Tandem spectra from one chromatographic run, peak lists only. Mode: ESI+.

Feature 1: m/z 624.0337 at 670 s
s >33%: [622.0291]
m 8-33%: [540.0048]
w <8%: [558.0153	477.9880	393.9687	455.9873	624.0336	475.9918]

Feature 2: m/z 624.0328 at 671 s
s >33%: [622.0289]
m 8-33%: [540.0049]
w <8%: [477.9892	558.0172	393.9698	624.0317	455.9865	331.9529	475.9929	413.9760]

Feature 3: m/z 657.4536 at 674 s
s >33%: [657.4535]
m 8-33%: [557.1686	133.0854	219.1189]
w <8%: [309.2737	422.1762	441.7408	358.2084	349.6859	489.3538	291.0157	499.7729	155.0975	170.9919	562.3229	577.1974	174.0623	203.0191	353.2297	391.3327	443.3047	313.2035	247.1097	570.6022	278.0737	497.5889	491.5063	297.2132]

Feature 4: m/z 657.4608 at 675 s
s >33%: [657.4625]
m 8-33%: [210.1151]
w <8%: [311.2847	616.1826	324.1648	144.0791	309.2866	190.1252	257.0442	92.0785	177.1093	129.1086	217.1692	221.1123	300.9363	329.2704	569.3088	569.4227	145.0798	308.6961	330.1980	386.9222	273.1042	304.8594	500.2946	497.3290	198.0281	232.1234]

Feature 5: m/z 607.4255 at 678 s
s >33%: [351.2270	309.2798	310.1577	127.9934]
m 8-33%: [184.0209	310.2813	311.1646	226.0637	352.2319	188.0106	347.1861	301.2071	348.1924	329.1765	129.9725	425.2224	155.9880	159.9802	170.0009	254.0959	365.1974	142.0093	351.2811	330.1676	113.9756	173.9936	177.1087	309.1520]

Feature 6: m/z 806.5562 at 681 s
s >33%: [184.0700	146.9805	623.4951	806.5604	602.5168]
m 8-33%: [497.2576	747.4873	624.4975	601.5091	749.4904	748.4866	625.5051	527.2164	603.5248	265.2559	491.1868	213.0858	621.4691	483.2517	331.2119	551.4202	498.2624]
w <8%: [509.2092	248.1333	236.1270	185.0709	361.2815	448.1728]

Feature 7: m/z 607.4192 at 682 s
s >33%: [310.1581	352.2249	184.0147	309.2759	170.0014	347.1855	311.1615	351.2216	198.0288	329.1739	129.9675	127.9921	142.0050	202.0242	113.9756	212.0422	155.9857]
m 8-33%: [312.1673	308.1388	226.0635	189.0153	179.9979	159.9769	439.2500	141.9688	308.1673	156.0208	310.2793]

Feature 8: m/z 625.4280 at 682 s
s >33%: [622.0215	623.0257]
m 8-33%: [539.9999	477.9843]
w <8%: [541.0026	558.0104	475.9870	393.9657	415.9677	455.9804	413.9684	331.9490	478.9837	351.9527	289.9403	291.9372]

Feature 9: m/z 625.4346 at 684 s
s >33%: [622.0292	623.0329]
m 8-33%: [540.0059]
w <8%: [558.0144	477.9880	541.0081	393.9706	475.9931	455.9882	478.9919	415.9722	413.9776	331.9559	125.9911	559.0222]

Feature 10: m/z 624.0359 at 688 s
s >33%: [622.0324]
m 8-33%: [540.0081]
w <8%: [477.9913	558.0176	475.9962	393.9711	624.0363	413.9766]

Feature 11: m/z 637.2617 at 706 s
s >33%: [581.2024	337.0000	525.1436	393.0593	582.2053	637.2600]
m 8-33%: [469.0846	526.1458	338.0045	147.1076	394.0616	583.2081]
w <8%: [239.0316	295.0899	582.3327	260.9740	527.1475	189.1470	581.2905	190.1548	240.0305	584.2018	449.1169	133.0948	395.0693	232.1202	359.4270	256.8486]

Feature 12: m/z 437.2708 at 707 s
s >33%: [112.9920	169.0141]
m 8-33%: [141.9492	171.0215]
w <8%: [163.0072	313.1435	181.0372	310.1386	172.9995	159.9599	187.9976	174.9724	127.9814	176.9975	139.0053	266.1472	111.1112	139.9737	240.0823	155.0105	168.0277	229.9419	168.0020	200.9856	248.1066	100.9259	209.0702	191.0157]

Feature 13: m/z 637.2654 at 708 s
s >33%: [581.2073	337.0016	525.1465	393.0612]
m 8-33%: [582.2090	637.2641	394.0638	526.1501	239.0323	147.1088	469.0896]
w <8%: [583.2095	338.0053	581.2930	527.1590	295.0882	189.1511	395.0650	351.1482	163.0049	141.0637	161.1224	188.0887	260.9753]

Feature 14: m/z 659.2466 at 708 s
s >33%: [659.2455]
m 8-33%: [177.0998	301.1154]
w <8%: [583.2193	166.0814	617.1403	379.4276	528.9742	221.1078	522.8796	585.2513	144.0706	145.0716	210.0969	653.5328	124.0677	616.1453	392.1352	288.1298	348.8917	601.0375	286.0787	597.3008	141.0610	348.9291	122.0589	566.7566	580.3472]

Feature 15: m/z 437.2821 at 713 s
s >33%: [112.9948	169.0188]
m 8-33%: [141.9497	174.9849	158.9871	170.0207	315.1463]
w <8%: [314.1626	186.9955	173.0010	168.0193	184.9760	188.0041	122.0987	55.9362	119.9514	172.0471	153.9892	254.1295	173.9933	390.2639	143.0004	154.9701	191.0263	97.9627	147.1167	331.1642	163.0158]

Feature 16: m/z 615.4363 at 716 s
s >33%: [615.4348]
m 8-33%: [442.0123]
w <8%: [150.9523	472.2380	278.1506	232.1244	354.0038	163.1518	524.6714	283.1322	330.8305	135.0911	134.0650	199.1302	475.1366	605.4964	283.1790	287.0894	557.2430	267.0583	151.9656	185.0816	320.9163	350.8283	108.9262	312.2913	332.9997	333.2754]

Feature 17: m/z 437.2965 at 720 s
s >33%: [169.0233	112.9983]
m 8-33%: [94.9879	184.0695	205.0127	189.0024	331.1735	140.9915	168.8807	207.1385]
w <8%: [209.0799	347.1829	188.0489	212.0479	142.0066	188.0053	156.9819	123.0860	369.2953	173.0124	410.2331	131.0055	155.9932	158.9948	237.8034	191.0208	137.1224	170.0022]

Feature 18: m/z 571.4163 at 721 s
s >33%: [571.4161]
m 8-33%: [166.0890	375.9624	145.9965	102.0702	144.0742	149.0943	153.0030	295.0856	378.1625	204.0145	478.3320	300.9983	252.0873	306.9626	374.7993	113.0632	208.9444]
w <8%: [210.9346	268.8310	326.0283	171.1012	388.2091	397.1782	426.7508	407.1076	135.0763	152.0603]

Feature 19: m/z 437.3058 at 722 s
s >33%: [169.0273	113.0007]
m 8-33%: [159.9693	170.0328	97.9718	191.0030	189.0090	163.0215	179.0175	173.0127]
w <8%: [204.9919	164.0223	184.9948	182.0800	263.0801	47.9177	266.1844	313.1638	336.1806	334.1773	349.2070	355.1961	127.9953	128.9619	166.0338	196.9359	240.1012	323.3028]

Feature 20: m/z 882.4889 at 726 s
s >33%: [305.9788]
m 8-33%: [882.4835	306.9777	284.0034	307.9751	104.1077	136.0738	577.5146]
w <8%: [102.0962	247.8038	146.9009	120.0759	682.3398	135.1248	479.2792	228.9004	283.0078	303.9853	333.1225	878.3000	121.0909	246.9097	351.2561	410.7410	614.4813	759.3943	173.0514	227.1025]

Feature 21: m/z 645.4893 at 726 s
s >33%: [645.4890]
m 8-33%: [133.0853	210.1153	186.9540	178.1190	329.1853	184.0719	328.1563	147.1178	478.2919	533.3216	188.1076	161.0402	137.1285	168.1033	281.0649	509.2155	310.1524	321.1045	104.1024	221.1361	240.9182	510.3914	315.0883	444.0331	242.9557	370.9491	339.2125]

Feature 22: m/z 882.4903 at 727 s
s >33%: [305.9820	306.9809	882.4922]
m 8-33%: [307.9861	110.0690	184.0702	303.9814	599.5203	387.1913	335.2047	185.1618	578.5126	146.9812	552.1968	56.0306	169.1324	474.7296]
w <8%: [110.1046	189.1019	477.1189	185.1375	242.1169	519.7569	845.3834	180.9770	532.8123	879.6221	293.1764]

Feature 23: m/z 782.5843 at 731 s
s >33%: [146.9852	782.5842	599.5133	723.5094	184.0771]
m 8-33%: [577.5312	600.5168	724.5123	578.5354]
w <8%: [725.5140	601.5206	467.2634	239.2428	579.5377	265.2576	441.2469	147.9886	164.9957]

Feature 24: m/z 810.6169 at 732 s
s >33%: [184.0770]
m 8-33%: [146.9845	810.6127	185.0804	808.5963]
w <8%: [749.5265	625.5302	603.5455	626.5350	750.5237	627.5402	147.9880	624.5080	467.2587]

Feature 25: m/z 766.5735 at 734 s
s >33%: [184.0736]
m 8-33%: [185.0765	186.0785	146.9818]
w <8%: [766.5684	707.4976	133.0881	762.5898	124.9992	708.5028	583.4957	763.5883	579.5286	561.5297	188.0837	764.6088]

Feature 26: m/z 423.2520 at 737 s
s >33%: [341.1981	173.0117	158.9962	174.9915	170.9969	189.0068	185.0118	181.0507	184.9854	201.0262	199.0013	156.9809	191.0015	359.2116	377.2193]
m 8-33%: [167.0396	169.0314	152.9947	225.0417	141.0195	184.0753	139.9995	164.9988	271.0995	160.9902	195.0673	213.0433	297.1361]

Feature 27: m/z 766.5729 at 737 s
s >33%: [184.0737]
m 8-33%: [185.0769	186.0802]
w <8%: [185.1034	124.9993	763.5930	146.9845	707.4967	708.5040	766.5733	762.5945	188.1010]

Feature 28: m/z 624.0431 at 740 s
s >33%: [622.0402]
m 8-33%: [540.0150]
w <8%: [477.9976	558.0249	455.9933	393.9756	624.0412	476.0024	541.0152	415.9797	331.9586]

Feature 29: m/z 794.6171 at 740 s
s >33%: [184.0757]
m 8-33%: [146.9845	792.5944	733.5300	185.0780	605.5657]
w <8%: [794.6073	606.5658	782.5745	125.0014	129.1026	497.2906	723.5240	357.2448	143.1215	655.6132	221.1401	587.5337	638.3721	528.3529	356.0848	464.2675	164.0131	131.0932	609.5426	734.5294	229.1632	577.5397]

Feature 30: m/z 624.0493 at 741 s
s >33%: [622.0457]
m 8-33%: [540.0190]
w <8%: [478.0004	558.0310	393.9805	624.0489	476.0076	413.9866	541.0214	455.9982]

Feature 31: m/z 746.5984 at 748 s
s >33%: [184.0794	605.5718]
m 8-33%: [606.5747	185.0840]
w <8%: [607.5749	267.2805	744.6133	603.5542	102.0699	265.2598	308.3071	310.3212	339.3033	341.3138	121.1060	125.0048	340.2976]

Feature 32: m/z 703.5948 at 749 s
s >33%: [184.0800]
m 8-33%: [339.3045	340.3005	563.5680	188.1098	250.2577]
w <8%: [185.0859	98.0673	565.5755	298.1641	338.2010	257.2802	149.1362	104.1124	390.2903	95.0883	109.1057	507.1511	183.0246	563.0891	701.6714	307.3050	341.3087	427.1609	168.0582	309.2210	184.8947	221.1740]

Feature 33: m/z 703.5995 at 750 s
s >33%: [184.0803]
m 8-33%: [339.3062	563.5545	185.0823]
w <8%: [364.2729	221.1517	125.0057	250.2659	340.3013	155.0127	505.4991	264.2825	564.5599	279.2799	313.2851	151.0977	265.2887	504.3623	207.0784	188.1164	273.2738	308.3164	340.3408	210.1793	139.1532	238.2611	227.0735	310.8084]

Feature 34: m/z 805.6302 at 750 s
s >33%: [184.0805	146.9873	749.5406	625.5424	805.6398	626.5486]
m 8-33%: [603.5599	505.3650	750.5449	265.2626	275.9905	504.3661	604.5598	745.5269	364.0035	462.8030	748.5546	387.3020	526.2623	784.6348]
w <8%: [254.1475	361.3120	749.4196	289.3049	370.3760	420.3341	185.0863	468.2671]

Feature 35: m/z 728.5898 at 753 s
s >33%: [337.2881]
m 8-33%: [338.2934	339.3046	392.3088	589.5807	184.0820	340.3073	95.0887	588.5704	587.5668]
w <8%: [307.3103	306.2942	123.1212	462.3154	263.2574	504.3705	107.0875	185.0785	153.1355	393.3131	139.1160	149.1367	308.3062	338.3466	294.3328	135.1193	591.5627	133.1003]

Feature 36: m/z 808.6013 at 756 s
s >33%: [184.0773]
m 8-33%: [146.9849	808.6010	625.5285	749.5261]
w <8%: [185.0810	750.5323	603.5490	626.5383	604.5524	751.5361	627.5422]

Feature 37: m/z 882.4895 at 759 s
s >33%: [305.9792]
m 8-33%: [882.4938	306.9793	275.9662	504.3398	303.9876	283.2754	265.9120	297.0657	177.1097	276.9842	583.3167	578.5448	460.3144	538.5234	880.8999	295.9738	408.1427	619.2999	307.9789	198.9442	410.0846	506.3712	626.4785	858.9556	504.1371	233.0175	247.2128]

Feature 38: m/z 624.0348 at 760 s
s >33%: [622.0305]
m 8-33%: [540.0060]
w <8%: [558.0150	477.9893	475.9954	393.9714	455.9869	541.0074	413.9787	624.0354	415.9731]

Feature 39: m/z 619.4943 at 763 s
s >33%: [540.0098	477.9931	558.0192]
m 8-33%: [475.9962	455.9885	393.9719	413.9797	415.9766	457.9850	331.9586	541.0106	351.9624	289.9441]
w <8%: [353.9572	339.2517	269.9375	619.4911	265.9474	311.9471	394.0286	245.9394	291.9405	287.9525	395.9712	354.9391	243.9465	333.9571	290.0083]

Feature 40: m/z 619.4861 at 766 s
s >33%: [540.0013	477.9874	475.9912]
m 8-33%: [558.0140	393.9679	415.9715	455.9831	339.2484	619.4849	413.9728	289.9407	331.9529	541.0048	351.9578	269.9356]
w <8%: [493.9948	353.9530	478.9846	269.9960	333.9474	435.9854	309.9445	476.9951	416.9611	371.9677	288.9307	274.9318	340.2514]

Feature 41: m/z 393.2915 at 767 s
s >33%: [149.0209]
m 8-33%: [393.2878	209.0760	313.1628	170.9937	281.1671	158.9925	173.0077	391.3354	152.9966	156.9863	198.9962	154.9645	215.0571	245.2261	174.9819	185.0087	193.0839	184.9818	131.0029	148.1159	184.0694	221.9738	231.0681	223.1006	109.1011	181.0464	349.2877]

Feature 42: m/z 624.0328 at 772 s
s >33%: [622.0288]
m 8-33%: [540.0034]
w <8%: [477.9880	558.0159	624.0341	475.9921	393.9713	541.0053	351.9607	455.9856	413.9746]

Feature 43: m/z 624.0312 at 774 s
s >33%: [622.0281]
m 8-33%: [540.0046]
w <8%: [477.9880	558.0148	475.9923	415.9705	541.0070	393.9694	624.0314	455.9854]

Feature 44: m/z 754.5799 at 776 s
s >33%: [184.0747	363.2926]
m 8-33%: [361.2750	392.2935	146.9814	337.2764]
w <8%: [616.5743	307.3036	613.5631	185.0728	615.5761	364.2978	614.5715	203.1839	149.1321	339.2790	467.3421	393.2975	339.2013	611.5514	337.1665	289.2579	119.0830	205.1992	125.0013	250.1179	111.1155	129.0745]

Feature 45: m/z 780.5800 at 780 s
s >33%: [184.0719	389.3036]
m 8-33%: [146.9815	185.0739	723.4867	361.2747	390.3076	599.4995]
w <8%: [392.2932	307.3050	721.4886	294.3155	640.5767	466.3361	639.5728	124.9983	577.5096	420.3129	362.2831	203.1403	173.1317	264.2663	724.5416	391.3111	231.2092	777.5910	239.2360	149.0962]

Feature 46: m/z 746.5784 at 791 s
s >33%: [184.0750	605.5573]
m 8-33%: [606.5598	185.0782]
w <8%: [125.0023	607.5645	339.2877	744.5942	385.2763	135.1175	121.1022	308.2967	249.2611	603.5468	265.2555	109.1023	104.1098	359.2508]

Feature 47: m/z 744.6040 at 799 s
s >33%: [184.0778]
m 8-33%: [605.5662	385.2816	601.5367	185.0803]
w <8%: [606.5710	602.5364	339.2958	603.5458	703.4817	337.2845	186.0823	265.2593	504.3618	117.0721	546.5319	364.2764	419.3823	607.5691	135.1229]

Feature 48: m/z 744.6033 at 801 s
s >33%: [184.0776]
m 8-33%: [601.5308	605.5623	385.2814	602.5353]
w <8%: [185.0797	606.5651	265.2580	137.1357	97.1001	337.2834	603.5404	604.5522	602.6454	266.2934	166.0907	107.0890	607.5505	145.1081	267.2703	463.2313	143.1227	309.2945	45.9210	306.2788	321.3268	438.3071	95.0871]

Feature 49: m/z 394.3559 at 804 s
s >33%: [394.3560]
m 8-33%: [134.0995]
w <8%: [323.2686	322.2617	135.1034	324.2722	282.2280	174.9943]

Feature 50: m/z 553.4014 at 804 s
s >33%: [313.1880	553.4058	264.2715	314.1906]
m 8-33%: [263.2050	252.2712	264.2108	229.0566	550.5397	262.8386	550.6364	511.3209	221.1328	107.0585	95.0890	221.1979	157.1057	129.0990	369.8032	413.2086	312.1814	315.1938	236.2528]
w <8%: [270.2932	282.3298	551.5429	282.2907	121.1049]

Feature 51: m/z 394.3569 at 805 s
s >33%: [394.3566]
m 8-33%: [134.0995]
w <8%: [323.2677	322.2611	135.1033	106.0676	324.2719]

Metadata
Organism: Homo sapiens
MS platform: maXis
Study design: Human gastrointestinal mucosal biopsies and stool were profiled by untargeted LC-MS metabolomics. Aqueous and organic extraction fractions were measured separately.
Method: aqueous extract, maXis
Material: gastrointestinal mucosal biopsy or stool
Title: Human dataset
